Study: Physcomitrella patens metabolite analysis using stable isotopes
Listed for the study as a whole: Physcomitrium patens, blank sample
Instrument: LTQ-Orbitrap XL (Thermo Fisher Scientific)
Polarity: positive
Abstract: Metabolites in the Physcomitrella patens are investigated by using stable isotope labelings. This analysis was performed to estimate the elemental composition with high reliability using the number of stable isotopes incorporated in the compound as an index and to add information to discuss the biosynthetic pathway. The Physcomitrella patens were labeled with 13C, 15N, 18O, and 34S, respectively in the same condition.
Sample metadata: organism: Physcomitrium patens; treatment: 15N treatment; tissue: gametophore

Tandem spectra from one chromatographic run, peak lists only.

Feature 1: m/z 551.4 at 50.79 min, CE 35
533.4: 999
495.6: 242
481.4: 121
429.4: 343
411.4: 269
399.3: 137
397.3: 172
359.4: 189
349.4: 136
345.4: 141
319.4: 122
317.3: 148
295.3: 124
265.3: 127
239.3: 159
223.1: 155
209.2: 217
175.3: 159

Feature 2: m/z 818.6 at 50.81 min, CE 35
783.3: 82
639.4: 999
621.6: 170
547.5: 59
529.3: 21
497.2: 21
361.3: 48
357.1: 29
355.1: 37
337.3: 96
335.3: 351
287.4: 27
285.3: 23
281.1: 21

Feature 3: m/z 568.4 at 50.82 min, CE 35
551.3: 38
550.4: 74
476.2: 999
458.2: 65
430.3: 89
429.4: 50
415.4: 30
338.4: 330
337.8: 117
223.3: 30
211.3: 27
209.2: 49
197.1: 52
187.3: 37
185.1: 36
183.1: 30
175.2: 34
173.2: 29

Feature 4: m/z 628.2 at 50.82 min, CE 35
610.9: 42
610.2: 244
609.3: 171
592.6: 334
591.5: 43
567.3: 32
444.9: 420
429.2: 62
375.3: 53
371.0: 999
355.0: 442
297.0: 34
281.1: 45
267.1: 98
240.8: 49
223.1: 355
207.1: 224
191.1: 39

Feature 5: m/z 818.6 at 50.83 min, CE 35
801.9: 120
784.9: 95
783.3: 63
773.3: 78
742.1: 67
640.4: 999
639.6: 264
622.6: 278
605.7: 64
592.4: 64
547.5: 74
524.6: 92
337.6: 111
336.4: 82
335.2: 178
329.2: 60
284.0: 75
269.1: 62

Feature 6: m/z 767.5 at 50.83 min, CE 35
751.5: 184
737.4: 124
734.5: 102
733.8: 96
628.6: 147
627.2: 61
590.6: 999
589.5: 469
588.3: 230
572.6: 114
571.6: 141
570.4: 64
520.4: 269
519.3: 385
492.3: 326
491.4: 679
415.1: 93
308.5: 87

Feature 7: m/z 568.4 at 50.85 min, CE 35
551.4: 51
550.4: 75
549.0: 41
477.4: 169
476.2: 999
458.3: 39
430.3: 99
429.4: 59
339.2: 73
338.2: 434
331.3: 32
323.4: 35
319.4: 28
237.2: 30
209.3: 41
197.2: 41
187.3: 31
185.2: 33

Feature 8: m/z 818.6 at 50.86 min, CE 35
801.2: 70
800.1: 63
799.3: 88
783.5: 191
758.5: 40
748.5: 38
639.5: 999
621.5: 206
601.9: 38
591.8: 46
591.1: 56
569.6: 59
547.5: 65
515.4: 50
405.2: 37
361.5: 73
337.4: 87
335.3: 488

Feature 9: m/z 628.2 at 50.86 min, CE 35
610.3: 239
609.3: 229
592.7: 394
591.7: 84
553.7: 42
535.2: 50
445.1: 265
444.5: 100
429.1: 61
393.0: 45
373.9: 42
371.0: 999
355.1: 455
281.2: 84
267.1: 111
223.2: 348
207.1: 191
191.1: 60

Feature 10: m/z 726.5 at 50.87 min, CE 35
710.3: 248
709.0: 103
708.2: 529
690.7: 167
681.5: 162
680.4: 131
663.3: 279
647.4: 999
644.6: 105
582.5: 48
546.4: 67
545.2: 64
515.6: 47
470.2: 51
453.4: 112
447.4: 110
283.6: 63
279.4: 50

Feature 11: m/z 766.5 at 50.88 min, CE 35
750.5: 245
736.3: 328
733.2: 151
732.4: 95
708.5: 96
627.3: 136
626.6: 140
595.5: 125
589.6: 999
588.5: 667
587.5: 244
586.5: 109
571.4: 240
519.5: 208
491.5: 468
490.6: 88
337.2: 103
253.5: 116

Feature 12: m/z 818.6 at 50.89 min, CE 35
801.2: 38
783.3: 67
639.5: 999
621.5: 175
547.5: 48
361.3: 50
359.4: 29
357.1: 36
356.1: 35
355.1: 49
337.3: 112
335.3: 325
287.3: 20
285.3: 25

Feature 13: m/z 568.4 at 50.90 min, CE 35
551.3: 54
550.4: 93
549.5: 38
476.2: 999
458.4: 42
430.3: 76
429.5: 63
415.2: 34
338.3: 463
337.7: 88
323.2: 47
239.2: 31
237.2: 30
223.2: 33
211.3: 34
209.3: 53
197.2: 57
175.2: 34

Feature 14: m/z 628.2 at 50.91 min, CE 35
610.8: 42
610.1: 214
609.3: 154
608.6: 65
592.6: 323
553.9: 38
534.9: 36
444.9: 399
429.1: 78
370.9: 999
355.2: 390
354.6: 50
281.0: 47
267.1: 67
240.7: 42
223.1: 291
207.2: 187
191.1: 51

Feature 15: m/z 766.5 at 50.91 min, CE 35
750.7: 609
736.3: 252
679.4: 112
627.5: 440
626.4: 150
605.6: 100
595.5: 143
589.6: 999
588.6: 631
587.7: 171
519.4: 234
496.4: 145
491.6: 302
490.9: 231
481.5: 91
445.6: 161
415.3: 110
336.7: 174

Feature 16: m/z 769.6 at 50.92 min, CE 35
751.6: 199
737.1: 60
734.5: 115
733.8: 95
628.5: 49
627.7: 105
590.5: 540
589.4: 650
588.4: 227
572.5: 93
571.6: 106
570.6: 54
520.3: 97
519.4: 473
492.5: 372
491.4: 999
476.3: 59
304.1: 57

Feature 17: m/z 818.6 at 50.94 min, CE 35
800.6: 22
783.5: 75
639.4: 999
621.4: 173
547.6: 57
529.5: 22
504.7: 21
361.3: 48
359.4: 25
357.1: 39
356.2: 25
355.1: 51
337.3: 114
335.3: 326
287.2: 24
285.3: 28

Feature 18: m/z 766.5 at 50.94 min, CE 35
751.3: 300
750.4: 405
736.4: 168
687.2: 272
627.4: 697
605.1: 133
589.5: 999
588.6: 885
587.9: 347
571.6: 333
570.5: 316
569.4: 130
519.5: 247
500.5: 172
491.4: 682
484.4: 130
445.3: 141
383.6: 139

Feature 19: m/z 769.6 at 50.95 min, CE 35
751.6: 91
734.3: 61
628.6: 62
627.6: 60
590.5: 541
589.6: 468
588.6: 73
587.6: 93
572.5: 65
570.5: 66
520.5: 364
519.4: 380
492.5: 317
491.4: 999
490.7: 129
480.7: 68
477.3: 64
338.5: 69

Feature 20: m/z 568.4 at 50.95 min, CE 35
551.3: 64
550.5: 95
476.2: 999
458.1: 52
430.4: 85
429.5: 42
338.2: 515
323.4: 50
277.3: 28
265.3: 28
261.1: 27
237.3: 29
225.2: 35
223.3: 30
209.2: 50
197.2: 57
187.2: 43
183.2: 28

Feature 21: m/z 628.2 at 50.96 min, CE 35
610.2: 245
609.3: 272
592.7: 376
591.8: 38
444.9: 434
429.0: 54
392.9: 36
388.5: 41
375.3: 42
373.9: 51
371.0: 999
355.1: 443
297.0: 104
267.0: 106
240.5: 36
223.1: 386
207.1: 214
191.1: 62

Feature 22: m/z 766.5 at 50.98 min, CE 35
750.5: 27
749.3: 28
733.2: 60
732.2: 72
731.2: 28
589.4: 570
588.5: 999
587.6: 794
586.6: 203
585.7: 37
571.5: 90
570.5: 134
569.6: 99
337.3: 53
336.4: 44
309.3: 28
308.3: 32
307.3: 27

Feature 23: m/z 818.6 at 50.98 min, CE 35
801.2: 138
800.4: 126
799.6: 79
783.4: 128
782.6: 33
730.6: 34
659.6: 36
639.5: 999
621.6: 196
591.3: 34
547.7: 47
537.2: 33
431.1: 32
415.4: 35
361.5: 32
337.2: 122
335.2: 216
287.5: 47

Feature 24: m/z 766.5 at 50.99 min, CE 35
749.3: 589
735.6: 246
732.2: 444
730.6: 130
626.5: 134
588.5: 999
587.5: 182
586.6: 129
570.2: 143
569.5: 176
568.6: 153
504.9: 116
502.5: 166
484.5: 192
482.5: 162
463.4: 108
327.4: 179
308.3: 109

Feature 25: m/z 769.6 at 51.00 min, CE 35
751.5: 114
715.4: 34
668.4: 87
590.5: 319
589.5: 407
588.6: 177
572.7: 77
570.4: 46
527.4: 29
520.5: 119
519.4: 251
502.7: 40
493.4: 43
492.4: 358
491.3: 999
465.8: 28
339.4: 28
307.1: 46

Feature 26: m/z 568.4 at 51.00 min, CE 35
551.4: 42
550.5: 112
549.5: 36
476.3: 999
475.7: 83
458.4: 39
430.3: 90
429.5: 60
415.4: 45
338.2: 517
323.2: 35
319.4: 31
277.2: 33
225.3: 37
211.3: 31
209.2: 46
197.3: 50
187.3: 34

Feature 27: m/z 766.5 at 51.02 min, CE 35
750.3: 24
733.3: 52
732.4: 54
731.6: 28
589.4: 550
588.5: 999
587.5: 574
586.6: 184
585.8: 42
571.5: 68
570.5: 101
569.5: 72
338.3: 34
337.3: 44
336.3: 31
335.3: 27
309.3: 26
308.4: 25

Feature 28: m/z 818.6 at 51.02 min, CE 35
801.2: 125
800.5: 81
799.6: 95
784.0: 34
783.2: 127
648.6: 48
639.4: 999
638.8: 40
621.5: 209
565.4: 47
547.6: 42
527.3: 28
473.5: 28
361.1: 45
337.3: 118
335.3: 263
333.4: 44
287.4: 49

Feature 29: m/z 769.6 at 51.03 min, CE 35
752.5: 63
751.5: 242
737.4: 68
734.5: 60
706.4: 54
628.6: 58
627.8: 98
590.5: 671
589.4: 701
588.6: 87
572.5: 76
571.5: 84
520.4: 158
519.4: 407
492.4: 437
491.4: 999
487.6: 47
464.7: 100

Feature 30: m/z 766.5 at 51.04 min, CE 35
751.2: 119
750.0: 129
749.2: 276
735.4: 214
722.5: 87
679.3: 85
639.8: 142
626.5: 440
588.5: 999
587.7: 298
587.0: 364
516.3: 123
514.3: 81
444.6: 88
408.5: 91
392.3: 111
308.5: 154
296.2: 110

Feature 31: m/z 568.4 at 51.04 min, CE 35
551.4: 47
550.5: 95
549.6: 37
535.3: 30
476.3: 999
458.1: 43
430.4: 98
429.5: 64
370.9: 32
338.2: 455
323.2: 42
277.3: 34
275.3: 27
239.1: 33
209.3: 40
197.2: 50
185.2: 35
171.2: 30

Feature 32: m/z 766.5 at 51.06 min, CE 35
750.0: 36
748.8: 27
733.3: 52
732.4: 57
731.5: 33
589.4: 551
588.5: 999
587.6: 848
586.4: 209
585.4: 27
571.5: 95
570.6: 136
569.6: 113
478.4: 27
337.3: 37
336.4: 38
335.4: 36
308.3: 27

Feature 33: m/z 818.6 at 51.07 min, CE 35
801.0: 123
800.3: 63
783.4: 237
677.5: 65
639.6: 999
636.4: 69
621.6: 231
565.8: 39
522.3: 36
393.9: 37
355.5: 48
339.4: 34
337.4: 253
335.4: 204
287.2: 63
281.1: 38
269.4: 45
267.1: 53

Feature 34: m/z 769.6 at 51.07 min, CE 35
751.4: 321
737.4: 97
734.5: 101
627.6: 130
590.6: 999
589.4: 666
588.6: 371
587.5: 144
572.5: 194
571.3: 146
557.7: 91
520.4: 388
519.5: 443
495.9: 107
492.3: 729
491.3: 977
472.0: 101
464.2: 83

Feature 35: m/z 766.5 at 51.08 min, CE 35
749.5: 399
735.4: 381
732.5: 106
709.3: 97
626.7: 196
626.0: 267
592.8: 90
588.4: 999
587.7: 682
570.7: 182
488.4: 94
455.2: 144
445.5: 124
433.6: 106
408.4: 94
384.4: 151
373.6: 86
338.2: 114

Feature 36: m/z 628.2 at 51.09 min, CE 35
611.2: 45
610.2: 226
609.2: 217
592.6: 497
535.3: 97
444.9: 519
429.1: 42
375.2: 59
371.1: 999
370.4: 87
355.2: 450
297.0: 83
267.2: 106
240.9: 37
239.9: 36
223.1: 341
207.1: 229
191.0: 84

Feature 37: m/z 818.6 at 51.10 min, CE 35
801.0: 39
783.3: 90
639.4: 999
621.5: 157
547.5: 49
529.5: 21
361.3: 38
359.3: 30
357.1: 38
356.1: 23
355.1: 44
337.3: 116
335.3: 259
287.2: 29
285.2: 23
281.1: 24
269.2: 21
267.3: 24

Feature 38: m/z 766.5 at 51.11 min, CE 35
750.7: 392
736.0: 233
635.5: 89
627.7: 87
627.1: 406
589.5: 999
588.4: 556
587.4: 201
573.7: 168
571.5: 179
553.5: 82
527.3: 166
519.2: 395
517.5: 83
491.3: 646
401.7: 106
310.6: 110
307.4: 83

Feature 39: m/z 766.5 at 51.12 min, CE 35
751.3: 229
750.6: 93
749.6: 459
735.4: 322
732.3: 110
723.5: 226
714.7: 106
687.6: 94
643.7: 107
626.2: 143
588.6: 493
587.6: 999
586.5: 100
570.4: 396
514.5: 93
502.3: 90
484.4: 189
423.2: 100

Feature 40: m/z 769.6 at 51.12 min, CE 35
753.3: 109
752.4: 107
751.6: 363
734.5: 76
733.6: 73
590.5: 917
589.4: 927
588.5: 278
572.5: 125
571.6: 76
520.3: 200
519.4: 533
494.3: 76
492.3: 458
491.3: 999
451.2: 72
308.6: 83
305.4: 67

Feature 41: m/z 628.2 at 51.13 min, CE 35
610.3: 190
609.4: 148
592.6: 386
591.6: 23
582.6: 43
547.4: 24
444.9: 360
429.2: 81
375.3: 46
374.3: 22
373.2: 22
371.0: 999
355.2: 440
281.1: 27
267.1: 88
223.1: 345
207.1: 183
191.0: 67

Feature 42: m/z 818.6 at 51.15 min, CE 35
801.2: 38
783.4: 87
639.4: 999
621.6: 167
547.5: 67
361.3: 45
359.3: 27
357.2: 43
356.2: 33
355.1: 51
337.4: 144
335.3: 251
287.4: 23
285.3: 26
281.2: 22
267.2: 22

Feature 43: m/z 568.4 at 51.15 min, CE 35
550.4: 95
549.5: 32
476.4: 999
475.7: 96
458.4: 62
430.4: 108
429.3: 45
338.2: 548
323.4: 49
265.3: 30
237.3: 34
223.3: 35
221.2: 31
209.2: 64
199.3: 33
197.2: 57
187.3: 36
185.2: 32

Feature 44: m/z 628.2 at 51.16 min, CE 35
610.6: 166
609.7: 272
608.8: 56
592.8: 265
592.2: 196
535.2: 33
444.9: 361
429.2: 57
375.3: 71
371.0: 999
355.0: 493
281.2: 50
267.0: 106
240.6: 39
224.9: 34
223.2: 294
207.1: 232
191.1: 56

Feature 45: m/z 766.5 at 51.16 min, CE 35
750.9: 56
750.3: 83
736.3: 101
733.7: 56
733.1: 61
724.4: 89
645.4: 62
627.6: 96
589.5: 999
588.4: 605
587.4: 195
571.5: 107
570.6: 140
519.4: 118
516.7: 70
495.4: 64
491.3: 377
447.6: 83

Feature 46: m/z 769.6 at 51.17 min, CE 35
751.0: 122
734.4: 74
668.4: 56
628.5: 106
590.5: 999
589.2: 822
587.4: 282
571.8: 69
548.1: 65
520.4: 238
519.3: 272
517.3: 89
497.9: 121
492.3: 552
491.4: 736
464.4: 47
335.6: 52
309.2: 62

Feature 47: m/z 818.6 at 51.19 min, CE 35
800.6: 28
783.5: 68
782.8: 23
639.5: 999
621.5: 157
547.5: 46
361.3: 42
359.3: 26
357.1: 31
356.3: 39
355.2: 59
337.3: 151
335.3: 225
287.2: 27
267.1: 26

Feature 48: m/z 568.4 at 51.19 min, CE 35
550.4: 80
476.2: 999
458.2: 48
430.4: 88
429.4: 45
338.2: 435
337.5: 63
323.4: 30
283.2: 28
237.3: 29
221.4: 29
209.3: 43
199.3: 29
197.2: 59
187.3: 30
185.2: 31
183.2: 30
171.2: 28

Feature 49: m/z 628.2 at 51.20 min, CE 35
610.3: 242
609.4: 170
592.8: 395
591.8: 84
445.1: 300
444.5: 118
429.1: 55
388.7: 56
375.2: 49
371.0: 999
355.1: 502
281.0: 43
267.1: 98
241.0: 38
223.1: 377
209.1: 38
207.1: 195
191.1: 64

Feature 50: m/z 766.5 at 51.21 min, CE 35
751.3: 197
750.4: 284
736.5: 91
733.1: 240
722.8: 83
705.4: 113
627.7: 119
626.8: 77
626.0: 118
589.6: 999
588.5: 706
587.7: 251
571.5: 212
570.4: 114
519.5: 85
491.4: 512
385.4: 79
322.7: 99

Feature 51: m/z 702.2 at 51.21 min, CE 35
685.2: 203
684.5: 79
683.6: 168
666.4: 698
650.4: 62
503.2: 785
462.5: 87
445.0: 835
429.0: 999
371.0: 473
355.1: 289
341.1: 200
314.5: 73
297.0: 127
281.1: 182
267.0: 150
223.1: 114
207.0: 56

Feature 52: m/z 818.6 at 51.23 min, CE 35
801.2: 27
783.2: 102
639.4: 999
621.5: 170
547.5: 56
529.5: 27
505.0: 22
361.3: 41
359.3: 30
357.1: 39
356.2: 30
355.1: 60
337.2: 139
335.3: 248
287.2: 27
285.3: 27
267.1: 21

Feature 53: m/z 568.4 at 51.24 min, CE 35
550.3: 78
476.3: 999
458.3: 37
430.3: 93
429.4: 47
338.2: 418
336.8: 31
277.3: 36
275.3: 27
263.3: 26
223.2: 37
209.3: 46
197.2: 46
185.1: 34
183.2: 28
175.2: 27
173.3: 27
169.2: 28

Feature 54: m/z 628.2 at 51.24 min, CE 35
610.4: 178
609.5: 328
608.4: 59
592.8: 344
592.0: 97
564.2: 44
444.9: 456
429.1: 71
388.7: 45
375.3: 55
374.3: 53
371.0: 999
355.1: 534
280.9: 46
267.0: 79
223.1: 338
207.1: 201
191.0: 58

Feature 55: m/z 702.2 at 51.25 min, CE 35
685.5: 87
684.8: 183
684.0: 122
666.4: 505
518.8: 54
503.2: 999
459.3: 44
444.9: 699
429.0: 849
371.0: 450
355.2: 245
341.2: 164
296.9: 124
281.2: 176
267.1: 112
265.1: 64
223.2: 84
207.1: 75

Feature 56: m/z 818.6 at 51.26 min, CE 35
802.1: 237
784.2: 112
766.3: 118
759.2: 125
699.4: 74
640.5: 999
639.5: 296
622.6: 234
618.9: 82
591.1: 90
575.3: 92
547.8: 75
465.2: 123
455.0: 79
360.6: 111
336.2: 329
335.2: 112
287.3: 97

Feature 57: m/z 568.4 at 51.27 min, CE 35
551.4: 27
550.4: 79
549.3: 62
477.3: 165
476.3: 999
458.3: 38
430.3: 76
429.5: 54
339.2: 81
338.2: 419
275.3: 28
237.1: 35
235.3: 30
223.3: 32
221.1: 28
209.3: 42
197.2: 36
185.3: 33

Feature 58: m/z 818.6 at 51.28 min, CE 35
801.1: 157
800.4: 109
799.5: 175
783.2: 164
782.4: 123
773.2: 92
677.4: 136
639.6: 999
638.9: 92
621.6: 400
603.5: 81
565.7: 72
547.7: 108
529.3: 82
361.2: 110
359.3: 116
337.4: 333
335.4: 343

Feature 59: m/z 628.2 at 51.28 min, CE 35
611.1: 34
610.1: 238
609.2: 107
592.6: 282
591.7: 39
553.5: 35
445.0: 438
429.3: 36
428.6: 44
388.6: 36
375.3: 121
374.2: 48
370.9: 999
355.1: 390
296.9: 50
267.1: 64
223.1: 274
207.1: 145

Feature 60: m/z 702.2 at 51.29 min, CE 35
685.0: 227
683.9: 97
666.8: 285
666.0: 203
650.5: 55
519.0: 74
503.3: 999
459.3: 56
444.9: 579
428.9: 569
370.9: 292
355.1: 164
341.2: 104
297.0: 84
281.2: 114
267.1: 108
265.2: 71
223.1: 73

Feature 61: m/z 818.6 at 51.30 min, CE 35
801.9: 700
784.0: 292
773.5: 301
757.1: 137
750.1: 200
731.9: 151
641.0: 279
640.3: 999
622.5: 309
592.0: 206
548.7: 141
499.4: 137
416.3: 157
362.4: 123
338.3: 166
337.5: 147
303.5: 127
232.4: 161

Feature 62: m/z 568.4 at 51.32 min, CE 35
550.5: 68
549.5: 48
477.3: 161
476.3: 999
458.4: 33
430.4: 86
429.5: 53
339.3: 66
338.2: 381
337.5: 79
209.2: 60
199.2: 35
197.2: 43
187.3: 38
185.2: 36
183.2: 29
175.2: 30
173.3: 30

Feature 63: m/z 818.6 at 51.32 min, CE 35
801.3: 134
800.5: 158
799.2: 83
783.2: 66
677.3: 49
639.5: 999
621.5: 73
591.4: 115
566.3: 52
565.5: 141
555.5: 71
547.4: 96
529.6: 62
528.9: 58
395.6: 49
361.4: 117
337.3: 175
335.3: 330

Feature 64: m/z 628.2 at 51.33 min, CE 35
611.1: 33
610.3: 180
609.4: 238
593.0: 140
592.4: 259
591.4: 40
444.9: 411
428.9: 39
375.3: 70
374.2: 29
371.1: 999
355.1: 471
296.9: 40
281.1: 31
267.0: 89
223.1: 380
207.2: 173
191.0: 65

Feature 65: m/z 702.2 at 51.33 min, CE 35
685.3: 150
684.1: 90
683.2: 60
666.5: 315
665.9: 80
518.9: 50
504.5: 77
503.2: 999
459.3: 45
445.0: 397
429.1: 557
371.1: 297
355.1: 185
341.0: 108
297.0: 80
281.1: 104
267.1: 65
223.2: 70

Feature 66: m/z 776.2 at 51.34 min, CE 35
740.3: 847
523.3: 201
522.5: 83
518.8: 332
503.0: 999
497.3: 84
496.5: 169
495.4: 95
494.4: 325
445.1: 271
428.9: 636
371.0: 401
355.0: 210
341.0: 198
325.3: 85
296.9: 93
281.1: 807
267.0: 156

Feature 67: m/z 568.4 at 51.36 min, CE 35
550.4: 60
549.5: 50
477.4: 130
476.3: 999
458.4: 38
430.3: 61
429.3: 62
361.2: 30
339.3: 79
338.2: 375
323.3: 30
297.3: 34
223.3: 28
221.2: 30
209.3: 39
197.2: 41
187.2: 29
185.2: 29

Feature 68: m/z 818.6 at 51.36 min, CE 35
802.0: 52
801.3: 85
800.3: 134
783.3: 248
772.8: 49
741.3: 77
639.5: 999
638.1: 73
621.7: 180
591.0: 85
566.2: 52
547.7: 92
537.4: 47
527.4: 65
477.4: 53
337.4: 359
335.4: 252
267.4: 64

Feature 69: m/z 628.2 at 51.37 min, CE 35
610.2: 277
609.3: 238
592.7: 470
591.6: 45
535.5: 46
445.0: 512
429.1: 65
375.3: 67
374.3: 42
371.1: 999
370.5: 85
355.2: 485
281.1: 54
267.1: 80
240.8: 38
223.1: 333
207.2: 244
191.1: 38

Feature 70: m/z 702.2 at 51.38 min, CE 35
685.1: 124
684.3: 112
683.4: 91
666.7: 224
666.0: 138
518.8: 52
504.4: 51
503.2: 999
445.0: 516
429.1: 501
428.5: 57
371.0: 298
355.1: 153
341.1: 146
296.9: 54
281.2: 125
267.1: 89
223.1: 60

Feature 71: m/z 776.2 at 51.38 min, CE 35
740.5: 876
739.5: 189
613.7: 117
523.6: 128
518.8: 216
502.9: 999
496.4: 187
495.4: 290
494.3: 243
493.2: 159
444.9: 370
429.1: 591
370.9: 431
355.1: 390
341.1: 159
296.8: 186
281.1: 841
267.2: 212

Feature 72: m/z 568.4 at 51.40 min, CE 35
550.4: 66
549.5: 46
548.9: 38
477.3: 127
476.2: 999
458.3: 48
430.3: 80
429.4: 44
361.2: 31
339.3: 70
338.2: 411
323.3: 27
211.2: 31
209.2: 53
197.2: 51
185.2: 28
183.1: 32
171.1: 32

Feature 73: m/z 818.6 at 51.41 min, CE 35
801.6: 89
800.8: 417
799.5: 115
783.1: 182
732.5: 36
639.4: 999
621.4: 157
591.2: 170
566.6: 34
547.5: 47
529.3: 46
527.1: 42
522.4: 48
499.6: 39
359.3: 34
337.4: 200
335.3: 297
249.2: 45

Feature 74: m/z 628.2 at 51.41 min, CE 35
610.2: 188
609.4: 184
592.8: 265
592.2: 92
564.1: 45
445.0: 391
428.9: 61
388.8: 38
375.3: 92
374.2: 60
370.9: 999
355.1: 435
281.2: 55
267.0: 61
240.6: 37
223.0: 305
207.1: 184
191.1: 36
